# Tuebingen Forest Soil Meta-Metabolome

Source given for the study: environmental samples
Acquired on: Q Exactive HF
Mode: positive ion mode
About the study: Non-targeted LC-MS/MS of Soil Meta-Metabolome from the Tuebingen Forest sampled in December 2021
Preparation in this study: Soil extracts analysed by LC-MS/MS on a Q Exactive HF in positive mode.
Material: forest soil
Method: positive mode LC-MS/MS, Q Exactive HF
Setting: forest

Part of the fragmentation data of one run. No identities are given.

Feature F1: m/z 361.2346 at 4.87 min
361.2376 100
135.0805 19
149.0963 18
107.0859 17
74.0970 16
123.0806 15
121.1014 15
95.0860 13
93.0703 12
171.1168 12
119.0858 11
159.1171 11
133.1009 10
145.1014 10
245.1893 10
109.1014 10
81.0704 10
135.1168 9
109.0654 9
147.1168 9
97.0653 9
131.0860 9
175.1115 8
285.1847 7
105.0703 7
121.0651 7
345.2098 7
197.1316 7
163.1121 7
185.1317 6
241.1582 6
123.1167 6
69.0704 6
227.1781 6
161.0955 6
95.0493 6

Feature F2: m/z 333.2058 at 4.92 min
333.2042 100
317.2111 99
95.0860 82
121.1014 78
81.0704 78
247.1690 77
107.0860 76
269.1891 70
159.1169 65
93.0704 64
105.0702 61
119.0858 61
251.1796 60
287.2002 60
109.1015 57
109.0651 56
145.1012 56
173.1325 54
133.1013 54
199.1482 50
171.1167 49
271.2054 45
161.0963 43
315.1951 42
147.1169 42
131.0856 41
185.1322 40
157.1012 40
143.0854 40
299.1994 39
149.0961 38
71.0498 38
245.1531 38
135.0802 37
74.0971 37
147.0805 37

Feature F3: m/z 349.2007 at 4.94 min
349.1985 100
107.0858 76
109.1014 60
333.2060 58
95.0860 51
285.1844 50
81.0704 50
303.1954 48
121.1012 47
93.0703 40
159.1170 40
119.0855 37
133.1013 36
269.1888 36
287.2003 35
149.0961 35
145.1011 34
105.0702 34
123.0806 33
74.0970 33
167.1066 32
331.1899 30
171.1166 30
257.1899 30
147.1166 29
109.0652 29
137.0960 28
315.1945 28
173.1327 27
131.0856 27
135.0802 26
147.0807 26
243.1752 24
151.1114 24
157.1015 24
123.1169 23

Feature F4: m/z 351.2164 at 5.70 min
111.0805 100
245.1897 99
74.0970 92
95.0859 89
333.2057 86
351.2122 79
121.1013 77
291.1963 75
81.0704 73
227.1786 67
107.0857 65
287.1995 62
133.1013 60
109.1014 58
147.1169 53
119.0858 52
93.0702 50
159.1165 48
173.1321 46
125.0962 46
145.1015 46
123.0807 46
105.0702 43
137.0963 42
137.0594 41
157.1008 40
149.0964 37
69.0705 37
171.1162 34
135.0804 34
123.1169 34
135.1169 33
131.0855 33
167.1065 33
163.1115 33
97.0651 32

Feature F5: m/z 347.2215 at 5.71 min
109.1015 100
107.0859 87
95.0860 86
121.1014 86
269.1894 86
287.2003 81
119.0857 74
347.2260 74
81.0704 71
147.1165 69
159.1170 67
74.0970 65
133.1010 61
145.1012 56
93.0705 49
131.0856 49
105.0704 47
147.0798 44
283.1699 41
331.1891 41
67.0549 40
241.1949 39
137.0960 39
171.1166 37
149.0959 37
109.0652 36
135.0805 35
135.1170 35
161.0962 34
285.1840 33
199.1114 32
69.0703 32
157.1010 31
173.1324 31
173.0957 29
251.1791 29

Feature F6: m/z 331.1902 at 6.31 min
331.1878 100
203.1069 55
269.1894 48
287.1993 47
95.0860 46
109.1013 45
107.0859 44
315.1954 43
147.0802 39
121.1016 39
81.0705 38
285.1845 38
267.1732 37
93.0703 35
133.1014 33
119.0858 31
105.0704 28
159.1169 28
145.1012 28
149.0957 27
313.1780 24
147.1166 23
131.0855 22
185.1327 22
171.1162 21
175.1119 21
161.0959 21
157.1012 20
173.1328 20
211.1475 19
251.1791 19
197.1327 19
215.1434 19
135.0804 18
55.0550 18
218.9735 18

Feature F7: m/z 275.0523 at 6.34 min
258.0495 100
259.0527 22
275.0520 14
260.0453 5

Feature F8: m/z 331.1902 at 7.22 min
331.1882 100
315.1954 79
203.1067 73
269.1893 72
287.1999 67
95.0859 58
109.1014 54
107.0859 53
285.1841 50
267.1740 49
81.0705 48
121.1014 42
147.0805 41
98.9844 40
133.1011 37
119.0857 33
145.1013 33
161.0958 31
93.0703 31
147.1167 30
159.1170 29
251.1780 28
149.0963 28
105.0704 28
163.0753 27
171.1165 26
69.0705 26
199.1478 25
187.1116 25
157.1014 24
131.0857 24
67.0549 24
143.0854 23
175.1115 22
213.1274 22
313.1785 22

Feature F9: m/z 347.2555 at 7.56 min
347.2555 100
107.0859 31
285.1847 31
109.1015 29
191.1794 27
95.0859 27
331.1900 24
81.0704 23
121.1016 22
283.1696 19
329.1741 17
159.1171 17
171.1170 17
119.0856 16
257.1899 16
133.1012 15
301.1790 15
303.1956 15
145.1015 15
201.0915 15
93.0703 14
105.0703 14
147.1168 14
147.0803 13
74.0970 13
131.0860 13
109.0650 13
69.0706 12
267.1738 12
135.0807 12
197.1327 11
161.0956 11
157.1009 11
159.0801 10
255.1738 10
149.0960 10

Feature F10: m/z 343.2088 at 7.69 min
343.2088 100
133.1011 11
95.0859 10
203.1062 9
81.0704 9
107.0859 8
109.1014 7
137.0597 7
121.1012 7
74.0969 6
267.1742 6
159.1167 6
93.0702 6
285.1854 6
147.0804 5
211.1470 5
197.1311 5
299.1633 5
145.1015 4
119.0857 4
327.1967 4
251.1777 4
69.0704 4
217.1064 4
67.0546 4
173.0954 4
250.1711 4
217.0806 4
171.1162 4
281.1535 4
135.0804 4
105.0701 4
147.0442 3
131.0854 3
253.1949 3
135.1167 3

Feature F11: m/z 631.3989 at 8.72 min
74.0970 100
95.0859 90
109.1014 87
253.1944 78
171.1169 78
107.0858 78
133.1012 73
121.1014 71
81.0704 66
187.1117 64
269.1892 62
173.1325 60
315.1951 58
145.1012 57
119.0856 57
147.1168 55
149.0961 55
211.1485 54
131.0855 53
251.1788 52
93.0703 52
159.1167 51
299.2005 51
195.1169 49
197.1320 49
123.1169 48
271.2041 48
157.1010 46
317.2112 46
147.0804 46
105.0701 42
135.1169 41
155.0854 41
185.1321 40
183.1168 35
199.1480 32

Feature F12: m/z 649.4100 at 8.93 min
74.0970 100
317.2106 100
109.1015 94
95.0859 94
149.0962 92
147.1168 86
271.2051 84
121.1013 83
107.0858 82
253.1947 81
133.1012 79
81.0704 75
315.1956 73
211.1483 70
269.1897 70
145.1013 66
173.1324 65
147.0804 63
131.0857 60
119.0858 57
159.1170 56
171.1168 55
93.0703 54
191.1792 54
187.1120 51
299.2002 51
135.1168 50
251.1793 49
105.0702 47
287.2006 47
197.1326 46
297.1852 46
123.1169 45
157.1010 40
189.1274 40
155.0854 39

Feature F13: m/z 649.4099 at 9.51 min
74.0970 100
95.0859 100
109.1014 94
81.0704 80
191.1792 78
107.0858 75
121.1013 75
173.1325 73
69.0705 68
133.1012 66
253.1946 59
147.1168 53
135.1169 52
123.1170 52
93.0703 52
269.1898 50
145.1012 48
149.0961 48
211.1480 47
143.0704 47
119.0857 47
159.1166 46
299.1997 46
271.2047 44
147.0803 44
317.2113 43
381.2997 43
187.1117 42
171.1167 40
315.1948 39
217.1057 38
105.0702 37
131.0855 37
197.1325 37
157.1011 35
251.1788 35

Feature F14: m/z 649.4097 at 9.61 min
95.0859 100
173.1324 97
191.1792 97
74.0970 91
109.1014 91
107.0858 83
121.1013 72
81.0704 72
357.2031 66
133.1012 66
355.2454 64
253.1949 61
271.2052 58
147.1167 57
119.0856 57
145.1011 56
159.1168 53
123.1169 52
93.0702 51
149.0961 51
187.1117 50
131.0856 48
147.0802 48
135.1168 47
211.1480 46
269.1891 45
315.1942 44
171.1166 42
105.0702 42
317.2107 41
197.1323 38
251.1793 38
69.0705 35
157.1009 34
155.0853 33
161.1325 33

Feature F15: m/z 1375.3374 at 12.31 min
1375.3359 100
357.0684 5
299.0624 5
152.8096 5
167.0554 4
95.0857 4
287.0081 4
465.4083 4
107.0858 4
301.0593 4
100.1121 4
361.0261 4
285.0106 4
152.9211 3
191.1791 3
121.1014 3
145.1018 3
133.1016 3
173.1324 3
109.1010 3
359.0259 3
302.0600 3
286.0093 3
362.0259 3
300.0621 3
149.0960 3
153.0330 3
159.1171 3
355.0711 3
358.0683 2
225.0424 2
360.0290 2
131.0859 2
119.0857 2
163.1121 2
303.3150 2

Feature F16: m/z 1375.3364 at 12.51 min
1375.3369 100
152.8102 5
357.0686 4
107.0855 4
100.1123 4
285.0103 4
361.0264 4
152.9210 4
287.0085 3
358.0688 3
299.0633 3
95.0858 3
191.1790 3
133.1014 3
355.0716 3
301.0593 3
147.1169 3
105.0700 3
109.1017 3
167.0553 3
121.1010 3
356.0704 2
359.0704 2
360.0279 2
153.0331 2
359.0252 2
300.0620 2
159.1169 2
303.3155 2
288.0073 2
947.5409 2
95.0493 2
362.0272 2
286.0099 2
119.0862 2
145.1013 2

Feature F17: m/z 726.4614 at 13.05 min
685.4353 100
686.4387 60
687.4417 14
726.4585 4

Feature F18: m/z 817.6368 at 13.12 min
817.6372 100
90.9573 2
685.4371 2
158.0964 1
216.9315 1
74.0970 1
91.0687 1

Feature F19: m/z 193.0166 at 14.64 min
188.9239 100
81.0702 94
95.0857 79
147.1167 77
93.0700 76
149.0592 73
107.0857 69
135.1170 66
167.0559 65
149.0954 64
135.0436 63
135.0808 58
133.1007 56
119.0856 51
109.1010 50
170.9140 48
149.0455 46
111.0810 41
121.1015 40
104.0701 39
109.0647 37
57.0703 36
69.0704 34
105.0704 33
67.0549 32
75.0261 29
138.0649 29
193.0172 29
149.8792 28

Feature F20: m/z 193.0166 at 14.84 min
188.9246 100
95.0860 76
135.1167 72
107.0856 64
121.1014 63
81.0703 61
93.0702 61
167.0552 58
149.0596 57
170.9144 56
135.0437 55
105.0704 52
119.0859 52
135.0810 51
79.0548 49
147.1170 45
151.1114 45
109.1018 44
109.0648 40
104.0710 38
121.0647 37
57.0705 37
177.0919 35
138.0653 34
149.0967 34
123.0807 34
151.0229 31
95.0497 31
89.0596 31
133.1018 30
83.0859 27
137.0585 26
76.0047 26

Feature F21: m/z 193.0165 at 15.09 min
135.0437 100
93.0701 95
188.9241 92
135.1167 88
147.1165 81
107.0856 80
135.0804 79
81.0703 74
149.0959 73
95.0857 73
170.9135 70
133.1010 69
121.1012 59
109.1013 58
119.0855 52
105.0703 51
167.0550 47
175.0740 43
149.0591 43
104.0704 42
116.9660 39
69.0706 38
149.1327 37
57.0342 35
123.0804 33
137.0961 33
91.0541 33
107.0491 32
138.0659 31
57.0704 31
97.0649 31
83.0861 30
123.1167 30
79.0550 30
148.0842 29
167.0703 29

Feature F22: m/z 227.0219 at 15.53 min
69.0704 100
57.0705 95
83.0859 66
221.1722 58
55.0548 57
221.1965 54
185.1322 49
71.0860 49
95.0858 44
145.1012 44
107.0862 41
97.1011 39
171.0800 35
171.1157 34
147.1156 32
121.1012 32
81.0703 29
157.1006 29
113.0704 28
119.0861 28
131.0858 27

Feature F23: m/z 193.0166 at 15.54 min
167.0553 100
93.0701 99
95.0860 98
135.1170 86
81.0703 84
105.0702 81
133.1013 76
135.0805 74
149.0594 69
107.0856 65
104.0709 65
193.0166 62
73.0474 62
147.1176 61
57.0705 53
121.1019 47
149.0963 45
109.0652 45
169.0348 43
109.1019 42
147.0809 41
149.0455 40
149.1328 39
67.0548 38
119.0857 36
175.1482 34
55.0551 33
133.0650 31
50.9045 27
69.0705 26

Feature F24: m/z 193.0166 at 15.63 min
81.0704 100
167.0552 91
95.0859 88
107.0857 88
69.0704 81
93.0702 78
121.1013 77
149.0448 74
149.0962 73
104.0711 73
73.0473 65
149.0589 63
119.0855 63
105.0700 63
133.1018 62
57.0706 60
135.1165 58
147.0802 55
135.0808 54
123.0807 54
109.1017 47
89.0601 45
83.0860 45
137.0961 40
95.0497 37
151.1113 37
83.0492 36
148.9106 36
67.0548 35
175.1496 34
149.1326 34
109.0650 33
123.0440 29
180.0915 29
55.0549 28

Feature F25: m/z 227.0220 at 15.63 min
69.0702 100
57.0705 79
83.0858 77
95.0857 69
221.1905 62
55.0549 55
171.1165 51
81.0703 42
145.1011 38
105.0696 36
107.0856 35
185.0965 34
149.0217 31
171.0798 31
97.1018 29
59.9231 28
86.0960 26

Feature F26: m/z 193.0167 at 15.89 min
95.0860 100
167.0550 96
93.0701 89
107.0858 84
135.1166 83
104.0708 69
149.0589 68
121.1007 64
135.0806 60
133.1009 59
137.0959 59
119.0858 58
109.1013 56
57.0705 51
81.0702 48
149.0958 47
193.0164 47
169.0342 46
137.0591 44
95.0489 43
177.0907 42
69.0703 42
109.0649 42
123.0798 41
79.0548 40
151.0750 39
121.0648 39
83.0859 38
149.0453 38
73.0475 37
129.0725 37
153.0546 36
67.0548 35
57.0342 33
175.1477 32
175.1113 30

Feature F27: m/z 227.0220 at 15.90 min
219.9249 100
69.0703 90
55.0550 86
57.0705 71
83.0860 65
95.0857 62
81.0699 57
71.0861 50
121.1012 45
86.0972 44
109.1012 37
211.1084 34
119.1143 32
158.0759 32
125.0704 32
157.1014 32
105.0697 32

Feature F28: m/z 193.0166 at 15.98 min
95.0856 100
93.0699 99
121.1008 99
107.0857 97
167.0551 86
109.1010 77
57.0704 71
149.0443 70
81.0702 70
119.0853 66
147.1168 64
149.0955 62
104.0706 59
135.0803 58
79.0545 58
105.0701 57
69.0702 56
149.0591 56
133.1007 54
137.0952 54
135.1170 52
83.0490 45
123.0803 45
73.0475 45
109.0646 41
83.0857 41
67.0547 39
129.0714 38
151.0230 36
151.0749 36
169.0346 35
184.0948 34
131.0856 32
89.0597 31

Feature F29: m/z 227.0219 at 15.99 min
69.0704 100
57.0704 92
55.0548 76
97.1017 69
83.0860 67
145.1011 59
185.1327 44
171.1161 42
171.0806 40
86.0968 38
119.0856 38
109.1015 37
178.8947 34
121.1002 34
81.0703 33
105.0703 33
124.0761 31
133.1014 29
72.0449 29
59.0498 28
